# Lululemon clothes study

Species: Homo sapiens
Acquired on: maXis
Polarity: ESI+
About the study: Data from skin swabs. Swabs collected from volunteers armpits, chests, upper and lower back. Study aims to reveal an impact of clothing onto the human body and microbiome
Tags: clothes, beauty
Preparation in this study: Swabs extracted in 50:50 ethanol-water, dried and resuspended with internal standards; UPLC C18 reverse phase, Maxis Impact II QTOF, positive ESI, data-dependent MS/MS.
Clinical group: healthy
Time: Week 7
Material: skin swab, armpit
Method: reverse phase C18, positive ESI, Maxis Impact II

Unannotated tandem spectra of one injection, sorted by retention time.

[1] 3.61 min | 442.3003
143.994=244; 155.067=272; 162.022=370; 179.048=496; 187.149=461; 233.087=321; 247.171=440; 331.134=384; 427.243=252; 442.298=999

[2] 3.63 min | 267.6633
132.958=439; 141.076=439; 144.014=530; 162.026=999; 167.088=439; 197.007=515; 199.067=636; 214.160=515; 216.162=454; 259.151=454

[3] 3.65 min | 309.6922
85.029=237; 116.018=307; 144.012=159; 162.022=847; 171.128=148; 177.029=152; 179.050=999; 180.049=170; 258.180=204; 286.197=211

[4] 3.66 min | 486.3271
133.094=225; 147.103=170; 162.121=157; 356.685=153; 435.702=179; 438.229=153; 469.303=217; 476.061=170; 484.287=242; 486.329=999

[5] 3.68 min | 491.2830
156.073=95; 179.054=76; 242.082=80; 267.114=69; 275.204=76; 283.126=76; 293.964=73; 365.213=71; 480.096=71; 491.283=999

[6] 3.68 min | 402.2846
103.076=38; 131.105=41; 163.150=56; 187.111=34; 232.126=40; 326.072=43; 383.269=43; 386.207=39; 400.271=94; 402.285=999

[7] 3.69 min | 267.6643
76.038=389; 116.016=207; 144.010=172; 159.981=153; 162.022=999; 163.029=187; 171.976=187; 216.153=182; 252.228=148; 259.145=153

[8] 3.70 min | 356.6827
101.096=114; 104.105=235; 116.018=204; 124.999=108; 162.022=379; 179.048=999; 180.052=90; 184.075=952; 185.077=296; 258.110=102

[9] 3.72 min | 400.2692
99.079=106; 175.145=55; 197.154=138; 203.138=61; 209.039=57; 280.201=60; 369.112=67; 381.142=58; 395.164=63; 400.268=999

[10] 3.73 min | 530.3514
103.073=335; 129.096=219; 133.085=358; 173.116=306; 191.125=323; 315.061=225; 393.104=219; 396.142=225; 492.313=271; 530.353=999

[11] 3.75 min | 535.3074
184.075=309; 195.035=167; 215.141=152; 290.165=178; 291.181=183; 396.111=178; 414.180=178; 420.155=157; 456.841=214; 535.306=999

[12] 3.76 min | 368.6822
81.073=218; 104.108=890; 179.047=623; 184.076=999; 193.093=224; 275.160=218; 312.135=260; 360.127=272; 367.135=236; 368.679=351

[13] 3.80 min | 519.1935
163.208=192; 172.125=199; 177.117=223; 232.942=211; 259.080=205; 431.683=192; 507.447=192; 507.496=230; 517.278=341; 519.195=999

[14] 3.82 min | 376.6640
104.109=647; 178.014=333; 179.052=370; 184.074=768; 255.102=324; 281.224=379; 313.125=351; 321.204=314; 350.224=324; 376.663=999

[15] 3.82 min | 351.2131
95.078=95; 133.101=105; 144.018=98; 184.075=109; 246.027=119; 285.093=105; 291.134=154; 349.162=126; 349.198=154; 351.216=999

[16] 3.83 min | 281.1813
83.091=548; 85.029=693; 101.096=516; 104.104=564; 105.006=548; 122.031=741; 144.011=999; 162.013=516; 162.114=983; 235.098=532

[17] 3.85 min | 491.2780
121.094=205; 130.054=263; 161.132=205; 162.021=285; 178.021=312; 179.140=294; 195.045=999; 197.152=245; 489.263=196; 491.279=388

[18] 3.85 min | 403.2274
109.102=35; 169.103=37; 184.073=53; 213.113=91; 217.105=40; 229.070=39; 243.123=38; 370.195=39; 401.312=39; 403.232=999

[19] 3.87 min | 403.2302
121.099=63; 129.051=69; 162.028=69; 167.137=63; 213.095=101; 243.126=168; 370.695=71; 387.202=144; 401.221=75; 403.231=999

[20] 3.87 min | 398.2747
103.077=358; 131.111=159; 147.103=308; 148.109=149; 181.089=149; 184.074=154; 236.126=169; 253.019=154; 365.259=169; 398.273=999

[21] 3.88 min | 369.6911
104.110=272; 123.115=167; 125.000=220; 162.022=205; 179.051=593; 184.074=999; 190.075=167; 235.072=234; 258.113=263; 369.689=182

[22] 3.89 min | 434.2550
99.080=513; 138.021=729; 181.104=486; 196.007=540; 197.155=688; 213.151=837; 309.673=635; 334.097=554; 432.245=742; 434.256=999

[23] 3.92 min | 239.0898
105.018=103; 137.135=127; 189.129=157; 193.082=218; 214.928=145; 220.908=145; 221.065=164; 221.124=188; 237.113=139; 239.089=999

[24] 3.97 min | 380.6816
101.967=203; 103.075=197; 104.107=437; 179.048=389; 184.073=999; 185.075=215; 213.154=245; 239.181=227; 283.240=197; 380.681=670

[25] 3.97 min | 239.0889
223.047=187; 223.098=219; 239.091=999

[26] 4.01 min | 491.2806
154.055=258; 167.065=250; 169.100=250; 199.134=250; 203.139=267; 229.114=310; 466.065=310; 471.753=276; 489.233=413; 491.283=999

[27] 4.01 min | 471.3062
95.087=226; 162.021=205; 177.109=162; 179.050=213; 302.194=213; 303.072=179; 331.183=226; 351.249=179; 371.225=243; 471.308=999

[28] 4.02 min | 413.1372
106.962=341; 121.106=287; 122.026=387; 135.084=310; 137.098=279; 142.940=999; 181.089=302; 185.128=271; 240.100=279; 411.178=410

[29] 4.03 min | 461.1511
121.101=315; 172.938=307; 213.163=430; 253.197=596; 271.202=535; 311.189=359; 345.173=333; 357.874=333; 443.140=999; 461.151=561

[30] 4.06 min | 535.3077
103.076=110; 149.073=127; 193.055=117; 309.074=123; 348.083=137; 359.149=107; 387.181=117; 451.248=130; 461.137=113; 535.308=999

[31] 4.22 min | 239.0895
83.085=203; 179.116=384; 181.083=492; 193.160=152; 239.089=999

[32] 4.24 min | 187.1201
125.070=87; 167.073=112; 170.793=42; 187.122=999

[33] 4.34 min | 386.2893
85.027=111; 121.103=141; 137.130=153; 167.109=133; 179.179=114; 301.091=114; 312.018=164; 312.085=118; 312.117=122; 386.289=999

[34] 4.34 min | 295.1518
102.969=261; 133.064=235; 167.070=243; 225.041=348; 231.040=339; 233.134=252; 258.148=400; 279.135=235; 293.223=269; 295.151=999

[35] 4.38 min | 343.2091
95.056=211; 171.105=162; 215.130=166; 238.098=171; 241.144=127; 271.090=215; 324.144=176; 327.230=137; 330.134=142; 343.213=999

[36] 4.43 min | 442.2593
107.083=394; 112.027=295; 139.073=265; 203.144=288; 221.153=484; 222.164=280; 303.232=333; 321.241=318; 323.258=272; 442.256=999

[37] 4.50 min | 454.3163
104.110=180; 145.049=279; 162.068=192; 175.108=197; 215.168=209; 277.239=197; 301.109=226; 315.079=186; 435.233=203; 454.316=999

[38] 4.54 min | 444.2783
95.085=204; 133.065=428; 173.136=184; 205.157=175; 223.172=216; 297.138=269; 305.250=228; 306.252=236; 323.257=228; 444.278=999

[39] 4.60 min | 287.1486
113.060=999; 114.060=210; 191.167=210; 193.046=277; 203.048=277; 227.906=201; 257.090=252; 268.117=260; 271.122=210; 281.062=227

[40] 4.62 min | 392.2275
113.060=999; 114.064=101; 162.021=48; 179.047=54; 207.077=79; 255.187=37; 312.356=37; 331.894=39; 375.200=53; 392.227=268

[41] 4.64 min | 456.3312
93.069=156; 117.027=161; 121.099=308; 253.216=223; 267.153=151; 427.305=151; 438.092=156; 441.278=166; 454.313=208; 456.330=999

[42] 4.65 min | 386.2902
85.029=128; 107.086=124; 161.084=128; 219.159=135; 228.126=128; 249.190=128; 254.864=143; 261.069=128; 303.179=190; 386.290=999

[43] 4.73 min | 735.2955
245.115=220; 301.119=226; 414.301=203; 489.272=254; 517.305=209; 524.268=198; 659.296=243; 725.745=226; 727.172=220; 735.294=999

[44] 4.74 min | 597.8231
124.987=304; 179.047=391; 184.072=999; 185.075=382; 200.155=339; 452.258=547; 452.755=321; 595.312=321; 595.644=321; 597.821=434

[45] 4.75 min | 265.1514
113.983=290; 166.070=359; 171.097=290; 195.091=324; 208.106=384; 209.103=350; 217.130=333; 227.130=367; 254.149=999; 263.151=324

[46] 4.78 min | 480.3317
145.101=202; 147.091=171; 168.104=171; 178.118=180; 178.980=136; 331.666=188; 422.208=140; 452.947=175; 477.301=188; 480.331=999

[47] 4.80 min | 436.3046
113.097=141; 135.080=176; 139.051=154; 186.950=132; 241.113=136; 251.160=145; 277.143=136; 317.875=185; 422.424=141; 436.305=999

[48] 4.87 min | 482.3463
126.100=119; 148.124=98; 161.127=125; 243.211=104; 255.115=104; 370.270=153; 382.221=107; 407.183=104; 443.242=107; 482.346=999

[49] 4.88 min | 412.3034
85.017=105; 90.092=108; 95.087=115; 133.066=105; 133.103=187; 273.120=111; 346.670=134; 373.784=115; 396.112=118; 412.305=999

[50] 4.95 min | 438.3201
161.076=70; 165.115=79; 205.125=66; 241.194=73; 260.214=87; 269.146=73; 277.217=106; 278.215=75; 436.289=149; 438.323=999

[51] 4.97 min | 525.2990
95.049=229; 116.014=177; 135.086=172; 141.035=177; 241.104=177; 250.111=203; 323.388=208; 329.251=198; 442.799=182; 525.300=999

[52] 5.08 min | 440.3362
99.081=48; 99.112=42; 144.101=58; 203.102=45; 261.223=44; 279.229=117; 280.234=81; 365.987=43; 438.323=74; 440.338=999

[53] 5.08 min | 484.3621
99.082=97; 184.075=113; 230.161=110; 281.248=171; 321.086=107; 384.147=97; 424.848=100; 440.271=116; 455.315=116; 484.362=999

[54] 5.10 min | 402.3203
140.054=279; 168.140=256; 203.133=271; 303.831=287; 346.151=240; 363.207=294; 366.310=318; 384.006=310; 400.263=302; 402.322=999

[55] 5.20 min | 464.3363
171.120=220; 188.082=250; 227.242=228; 273.182=242; 309.158=220; 433.187=287; 438.154=301; 442.701=220; 462.313=257; 464.338=999

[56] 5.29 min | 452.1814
110.105=165; 155.069=302; 181.055=207; 206.101=160; 229.038=155; 251.078=316; 273.062=391; 332.246=155; 422.497=170; 452.176=999

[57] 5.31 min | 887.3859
255.086=26; 266.180=30; 393.436=41; 431.104=28; 559.947=32; 578.797=31; 646.104=33; 728.849=37; 741.343=26; 887.387=999

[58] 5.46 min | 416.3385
85.026=241; 119.083=357; 227.897=255; 245.137=248; 373.125=284; 373.152=248; 391.155=430; 391.231=241; 414.319=314; 416.338=999

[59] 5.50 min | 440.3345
85.024=280; 217.200=289; 259.119=333; 308.123=386; 338.128=324; 401.161=289; 427.206=298; 438.325=438; 438.743=342; 440.337=999

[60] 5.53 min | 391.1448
167.073=435; 201.150=529; 212.115=423; 245.136=505; 302.172=435; 355.129=576; 373.139=435; 380.176=423; 389.248=435; 391.148=999

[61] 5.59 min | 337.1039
145.126=555; 215.174=422; 235.130=555; 248.146=622; 262.154=666; 288.905=577; 295.153=555; 300.266=399; 321.221=444; 332.911=999

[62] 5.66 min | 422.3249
85.023=129; 177.167=109; 195.121=153; 247.139=136; 265.141=160; 274.153=173; 289.206=109; 320.293=235; 369.156=126; 422.327=999

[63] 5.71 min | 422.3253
123.117=230; 147.114=230; 189.107=238; 236.990=254; 265.193=254; 295.009=238; 405.161=530; 407.291=254; 420.323=238; 422.322=999

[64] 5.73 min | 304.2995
91.051=127; 184.072=127; 212.236=130; 254.212=101; 261.175=86; 263.830=82; 278.162=97; 285.154=104; 287.161=89; 304.301=999

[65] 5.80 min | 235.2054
77.036=342; 97.064=259; 109.102=333; 119.087=314; 123.119=268; 133.096=296; 135.120=287; 175.145=259; 212.146=435; 235.202=999

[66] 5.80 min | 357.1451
137.105=192; 142.934=163; 154.936=154; 220.115=163; 243.108=135; 272.097=149; 293.155=159; 315.277=154; 316.116=135; 357.148=999

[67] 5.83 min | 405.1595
133.100=201; 222.969=190; 269.174=259; 277.007=222; 351.129=238; 369.144=270; 371.132=227; 387.156=280; 394.729=222; 405.160=999

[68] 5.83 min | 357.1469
93.071=214; 109.102=162; 203.096=208; 240.204=150; 251.220=179; 263.235=150; 296.292=283; 297.302=156; 349.191=208; 357.145=999

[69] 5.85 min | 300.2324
95.085=223; 121.090=136; 134.832=174; 143.087=180; 159.115=217; 173.135=403; 193.116=155; 199.156=180; 207.126=205; 300.232=999

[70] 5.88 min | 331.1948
91.056=241; 135.021=136; 159.015=132; 216.030=164; 239.116=164; 262.112=168; 313.134=145; 313.182=209; 313.210=154; 331.193=999

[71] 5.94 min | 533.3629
175.132=143; 187.143=161; 347.218=143; 365.133=152; 511.312=152; 514.322=130; 515.947=175; 527.661=215; 531.363=246; 533.364=999

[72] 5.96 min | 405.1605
199.142=266; 277.010=449; 278.004=394; 341.199=275; 367.156=275; 378.135=330; 387.090=385; 387.146=339; 388.993=275; 405.163=999

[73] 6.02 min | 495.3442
101.070=156; 125.134=199; 139.078=183; 155.097=150; 179.044=156; 355.126=188; 368.742=150; 423.071=150; 481.387=215; 495.342=999

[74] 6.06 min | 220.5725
105.033=132; 109.110=256; 133.110=198; 161.066=223; 161.094=999; 162.096=190; 197.009=256; 203.110=281; 204.897=124; 215.022=140

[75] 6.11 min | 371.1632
200.051=204; 205.116=288; 245.187=197; 252.994=250; 253.089=220; 268.260=182; 315.150=257; 354.349=235; 367.133=227; 371.164=999

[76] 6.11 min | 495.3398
87.032=220; 147.114=213; 178.091=213; 245.059=213; 277.063=266; 279.192=200; 328.222=200; 433.265=213; 477.095=206; 495.340=999

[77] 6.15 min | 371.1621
153.129=135; 190.955=230; 237.205=145; 268.264=135; 319.211=165; 347.192=140; 352.324=135; 369.240=145; 369.289=145; 371.163=999

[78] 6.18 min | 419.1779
240.987=258; 260.005=180; 275.062=143; 339.195=147; 341.264=340; 401.165=373; 402.170=192; 405.221=135; 417.218=135; 419.177=999

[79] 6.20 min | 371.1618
109.104=173; 245.066=173; 245.141=200; 277.253=193; 297.063=173; 307.110=213; 337.308=266; 348.961=240; 369.160=193; 371.165=999

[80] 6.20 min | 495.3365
171.147=783; 178.166=864; 205.151=999; 214.167=702; 231.114=945; 277.110=783; 297.224=972; 325.120=702; 349.263=864; 409.276=756

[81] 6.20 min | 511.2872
105.074=226; 161.129=260; 189.165=253; 353.680=240; 395.257=233; 397.272=301; 398.347=240; 429.326=342; 509.326=575; 511.290=999

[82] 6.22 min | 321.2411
136.121=235; 153.008=217; 173.093=200; 181.115=217; 232.053=226; 272.127=200; 300.163=200; 304.141=243; 319.211=209; 321.237=999

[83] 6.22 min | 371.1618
209.040=163; 283.274=168; 313.160=224; 337.207=163; 350.723=178; 355.205=148; 355.282=250; 368.184=168; 369.168=428; 371.163=999

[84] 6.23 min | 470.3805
222.884=242; 259.001=220; 270.235=227; 355.059=250; 397.278=272; 398.275=220; 404.151=220; 446.936=235; 468.339=348; 470.383=999

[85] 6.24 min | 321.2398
237.064=242; 259.199=95; 283.200=154; 285.228=191; 287.236=272; 303.183=264; 319.222=191; 321.241=999

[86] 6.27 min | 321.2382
203.040=200; 244.100=183; 257.135=200; 258.011=258; 273.221=200; 303.162=275; 303.235=208; 304.234=250; 319.275=216; 321.239=999

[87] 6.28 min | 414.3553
119.083=756; 151.117=891; 253.873=702; 289.092=864; 321.186=729; 368.452=729; 371.171=783; 394.216=756; 405.990=810; 412.340=999

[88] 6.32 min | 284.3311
107.049=85; 124.114=75; 144.113=85; 165.130=103; 189.091=100; 192.950=94; 231.204=106; 247.250=87; 265.251=78; 284.332=999

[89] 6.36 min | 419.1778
165.166=214; 233.040=185; 308.920=191; 365.139=191; 373.184=196; 383.160=208; 403.207=191; 407.167=196; 414.071=179; 419.176=999

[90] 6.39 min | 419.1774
162.873=272; 175.072=336; 236.994=248; 240.984=320; 251.211=344; 296.013=288; 319.191=264; 328.021=248; 383.156=408; 419.181=999

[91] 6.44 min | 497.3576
117.057=148; 174.085=188; 174.103=148; 197.077=166; 227.133=152; 327.235=193; 357.047=193; 382.206=175; 388.099=161; 497.360=999

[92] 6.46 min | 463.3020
209.161=213; 221.082=226; 247.203=200; 275.276=213; 318.212=193; 415.138=200; 443.150=246; 455.225=226; 461.240=220; 463.302=999

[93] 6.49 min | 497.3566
195.038=144; 232.134=148; 281.250=140; 283.186=135; 301.209=144; 301.278=148; 305.200=157; 343.236=144; 495.344=270; 497.355=999

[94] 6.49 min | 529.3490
117.092=698; 124.082=682; 151.112=571; 175.140=523; 177.111=840; 207.063=587; 334.195=523; 340.232=539; 386.675=777; 529.351=999

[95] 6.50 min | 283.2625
95.093=773; 109.060=999; 149.138=999; 167.132=934; 181.163=902; 195.176=967; 217.073=902; 241.221=934; 247.253=870; 265.222=870

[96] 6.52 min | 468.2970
89.060=250; 129.074=129; 133.084=268; 144.077=129; 147.076=119; 305.311=119; 313.209=112; 457.211=125; 465.780=125; 468.298=999

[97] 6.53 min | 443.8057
90.063=714; 133.083=999; 139.157=714; 173.129=754; 210.115=856; 217.106=693; 289.187=714; 301.091=673; 375.198=693; 418.230=897

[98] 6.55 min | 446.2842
162.083=333; 175.114=278; 241.196=268; 332.185=314; 395.137=287; 419.181=278; 430.183=333; 443.325=537; 444.338=472; 446.281=999

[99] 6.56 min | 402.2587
89.059=266; 240.103=326; 357.099=252; 363.199=244; 385.177=377; 386.182=355; 399.281=244; 399.758=289; 400.320=289; 402.259=999

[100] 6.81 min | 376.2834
98.103=250; 105.067=273; 121.101=258; 166.127=234; 177.117=336; 195.112=281; 215.139=258; 272.202=234; 320.861=234; 376.286=999
